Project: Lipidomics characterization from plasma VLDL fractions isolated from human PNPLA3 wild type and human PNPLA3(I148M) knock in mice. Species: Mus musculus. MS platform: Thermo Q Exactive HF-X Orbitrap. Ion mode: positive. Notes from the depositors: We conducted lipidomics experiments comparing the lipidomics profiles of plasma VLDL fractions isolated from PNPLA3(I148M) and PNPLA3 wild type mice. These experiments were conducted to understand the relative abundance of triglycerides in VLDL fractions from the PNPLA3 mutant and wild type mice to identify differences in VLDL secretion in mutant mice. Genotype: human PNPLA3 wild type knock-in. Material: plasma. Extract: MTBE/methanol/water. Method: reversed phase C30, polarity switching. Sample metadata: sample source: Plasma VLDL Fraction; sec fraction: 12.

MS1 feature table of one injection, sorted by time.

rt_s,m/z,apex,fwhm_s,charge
1523,335.144,2.4e5,11,-
1523,340.932,2.4e5,4,-
1523,340.209,2.4e5,12,-
1523,370.183,2.3e5,3,-
1523,369.225,2.3e5,11,-
1523,342.188,2.2e5,14,-
1523,347.194,2.2e5,13,-
1523,379.245,2.2e5,12,-
1523,293.161,2.2e5,4,-
1523,423.209,2.2e5,7,-
1523,322.162,2.2e5,15,-
1523,245.107,2.1e5,21,-
1523,303.254,2.0e5,23,-
1523,289.239,1.9e5,16,-
1523,310.198,1.7e5,20,-
1523,349.161,1.7e5,7,-
1524,409.231,4.6e5,7,-
1524,279.193,4.5e5,27,-
1524,219.124,4.4e5,9,-
1524,368.203,4.2e5,7,-
1524,345.240,4.1e5,10,-
1524,425.226,4.0e5,8,-
1524,220.935,4.0e5,6,-
1524,236.151,3.7e5,12,-
1524,356.203,3.5e5,8,-
1524,439.241,3.4e5,8,-
1524,381.236,3.3e5,8,-
1524,412.318,3.3e5,10,-
1524,305.197,3.2e5,10,-
1524,232.120,3.2e5,6,-
1524,233.140,3.1e5,11,-
1524,365.229,3.1e5,13,-
1524,264.182,3.1e5,15,-
1524,349.210,3.1e5,8,-
1524,205.109,3.0e5,10,-
1524,204.957,2.9e5,7,-
1524,393.199,2.9e5,8,-
1524,465.219,2.8e5,5,-
1524,217.120,2.8e5,18,-
1524,349.198,2.8e5,9,-
1524,350.193,2.7e5,7,-
1524,265.132,2.6e5,6,-
1524,247.104,2.6e5,10,-
1524,273.086,2.6e5,10,-
1524,266.161,2.5e5,11,-
1524,451.204,2.5e5,4,-
1524,277.177,2.4e5,19,-
1524,393.236,2.4e5,5,-
1524,365.155,2.3e5,16,-
1524,397.231,2.3e5,10,-
1524,459.231,2.3e5,4,-
1524,348.178,2.2e5,7,-
1524,388.194,2.2e5,4,-
1524,280.213,2.2e5,18,-
1524,377.229,2.1e5,7,-
1524,329.207,1.9e5,11,-
1524,257.091,1.8e5,22,-
1524,319.260,1.7e5,15,-
1524,228.146,4.0e5,25,-
1524,331.224,3.9e5,22,-
1524,333.203,3.9e5,10,-
1524,230.186,3.7e5,11,-
1524,231.135,3.7e5,30,-
1524,352.209,3.6e5,10,-
1524,237.207,3.5e5,33,-
1524,263.161,3.4e5,11,-
1524,321.240,3.4e5,30,-
1524,211.146,3.3e5,4,-
1524,308.183,3.3e5,9,-
1524,240.182,3.3e5,25,-
1524,322.198,3.2e5,10,-
1524,250.130,2.8e5,13,-
1524,366.225,2.7e5,7,-
1524,339.262,2.6e5,8,-
1524,451.241,2.6e5,4,-
1524,340.172,2.5e5,5,-
1524,309.240,2.5e5,31,-
1524,421.231,2.4e5,6,-
1524,334.198,2.4e5,6,-
1524,333.166,2.1e5,5,-
1524,265.141,1.9e5,23,-
1524,262.166,1.7e5,27,-
1525,242.198,4.5e5,9,-
1525,242.172,3.9e5,8,-
1525,367.245,3.9e5,16,-
1525,291.193,3.7e5,12,-
1525,205.075,3.2e5,14,-
1525,403.318,3.2e5,11,-
1525,407.215,2.9e5,8,-
1525,341.230,2.6e5,40,-
1525,320.183,2.3e5,11,-
1525,387.323,2.2e5,14,-
1525,257.197,2.2e5,11,-
1525,317.245,2.1e5,10,-
1525,283.080,2.0e5,6,-
1525,317.183,1.6e5,14,-
1526,289.116,3.2e5,16,-
1526,305.172,3.2e5,14,-
1526,307.224,3.2e5,34,-
1526,216.146,3.0e5,29,-
1526,269.065,2.0e5,7,-
1526,268.110,1.8e5,9,-
1526,401.302,1.7e5,20,-
1527,301.223,4.2e5,11,-
1527,254.197,2.6e5,12,-
1527,271.213,2.0e5,10,-
1527,355.245,1.8e5,17,-
1527,259.140,1.8e5,14,-
1527,251.125,1.7e5,14,-
1527,353.266,1.6e5,7,-
1528,305.208,4.0e5,13,-
1528,339.250,2.3e5,27,-
1528,321.178,2.2e5,11,-
1528,268.213,2.0e5,6,-
1528,289.202,2.0e5,19,-
1528,247.176,1.7e5,17,-
1528,251.198,1.5e5,11,-
1528,294.155,1.4e5,16,-
1528,219.145,1.4e5,16,-
1529,273.192,3.9e5,12,-
1529,234.135,3.6e5,18,-
1529,325.234,2.9e5,26,-
1529,201.171,2.9e5,27,-
1529,305.245,2.8e5,14,-
1529,349.271,2.8e5,14,-
1529,281.208,2.7e5,17,-
1529,316.151,2.5e5,12,-
1529,285.203,2.5e5,26,-
1529,327.214,2.3e5,33,-
1529,268.196,2.1e5,11,-
1529,298.207,2.0e5,15,-
1529,435.221,1.7e5,11,-
1529,361.271,1.4e5,5,-
1530,292.151,4.4e5,11,-
1530,233.114,1.2e5,11,-
1530,570.458,9.6e4,14,-
1531,314.153,4.6e5,15,-
1531,259.188,3.4e5,14,-
1531,291.218,2.5e5,26,-
1531,384.287,1.9e5,11,-
1531,231.181,1.8e5,11,-
1531,349.173,1.6e5,11,-
1531,268.221,1.5e5,13,-
1531,333.276,1.4e5,31,-
1531,294.228,1.3e5,5,-
1531,242.080,9.6e4,12,-
1531,275.161,3.7e5,24,-
1531,360.158,2.6e5,15,-
1531,225.232,1.8e5,11,-
1531,266.242,1.8e5,15,-
1531,371.215,1.1e5,12,-
1531,385.231,1.1e5,17,-
1532,256.087,2.6e5,12,-
1532,259.176,1.5e5,16,-
1532,333.188,1.4e5,20,-
1532,303.229,1.1e5,13,-
1534,288.178,4.2e5,17,-
1534,230.161,2.4e5,17,-
1534,353.204,1.1e5,12,-
1535,314.193,1.9e5,19,-
1535,214.166,1.7e5,20,-
1535,241.177,1.6e5,16,-
1535,274.166,1.4e5,15,-
1535,223.131,1.2e5,17,-
1535,302.136,1.1e5,15,-
1535,415.303,1.1e5,5,-
1535,204.124,1.0e5,16,-
1535,328.209,9.9e4,11,-
1536,248.162,2.1e5,12,-
1536,383.251,2.0e5,11,-
1536,359.215,1.9e5,15,-
1536,367.220,1.9e5,19,-
1536,272.183,1.7e5,15,-
1536,369.236,1.1e5,19,-
1536,341.205,1.1e5,14,-
1536,231.157,1.0e5,15,-
1536,291.112,1.0e5,9,-
1537,225.161,3.6e5,12,-
1537,225.196,1.5e5,16,-
1538,302.193,2.9e5,16,-
1538,294.167,2.8e5,17,-
1538,225.154,1.6e5,12,-
1538,260.183,1.6e5,14,-
1538,283.151,1.3e5,15,-
1538,326.193,1.1e5,8,-
1538,259.130,1.0e5,17,-
1538,220.935,1.0e5,50,-
1539,301.198,2.2e5,14,-
1539,244.086,1.4e5,15,-
1539,306.167,1.2e5,19,-
1539,208.156,1.2e5,23,-
1539,261.167,1.1e5,12,-
1539,210.143,1.1e5,21,-
1539,308.127,9.5e4,11,-
1540,261.146,9.7e4,18,-
1541,217.120,1.3e5,16,-
1541,204.055,1.1e5,20,-
1541,221.151,1.0e5,17,-
1541,225.055,9.9e4,29,-
1542,242.161,3.5e5,43,-
